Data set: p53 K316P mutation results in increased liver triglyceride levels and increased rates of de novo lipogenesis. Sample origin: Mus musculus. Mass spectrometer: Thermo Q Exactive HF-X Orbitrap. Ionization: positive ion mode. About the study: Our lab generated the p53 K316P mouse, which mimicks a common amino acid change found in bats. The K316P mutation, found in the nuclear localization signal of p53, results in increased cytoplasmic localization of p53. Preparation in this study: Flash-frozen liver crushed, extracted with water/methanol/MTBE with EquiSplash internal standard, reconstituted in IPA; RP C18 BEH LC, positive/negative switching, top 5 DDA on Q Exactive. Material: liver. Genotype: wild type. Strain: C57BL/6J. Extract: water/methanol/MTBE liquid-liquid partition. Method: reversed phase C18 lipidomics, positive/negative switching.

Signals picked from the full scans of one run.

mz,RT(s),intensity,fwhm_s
851.713,735,1.4e6,11
878.738,735,1.2e6,9
961.764,735,9.5e5,7
929.759,735,7.3e5,8
884.736,735,6.9e5,9
916.674,736,8.0e6,5
697.575,736,6.9e6,7
866.661,736,6.1e6,8
692.619,736,3.6e6,7
732.618,736,3.3e6,5
910.752,736,3.0e6,8
737.570,736,2.6e6,7
919.738,736,2.6e6,9
1635.361,736,2.6e6,5
880.751,736,2.3e6,9
811.647,736,1.9e6,5
395.352,736,1.8e6,5
914.779,736,1.6e6,7
965.718,736,1.5e6,9
365.278,736,1.4e6,17
943.733,736,1.4e6,7
637.633,736,1.4e6,7
677.512,736,1.2e6,7
1124.823,736,9.4e5,5
892.714,736,9.3e5,8
893.722,738,5.4e6,7
661.541,738,4.2e6,8
770.629,738,4.1e6,7
760.622,738,3.9e6,7
915.705,738,2.8e6,13
615.499,738,2.4e6,11
901.728,738,1.9e6,11
652.538,738,1.7e6,24
613.483,738,1.3e6,17
936.767,738,1.3e6,11
591.498,738,1.0e6,9
907.776,738,9.9e5,9
521.457,738,9.0e5,5
614.487,738,8.4e5,8
649.520,738,8.2e5,7
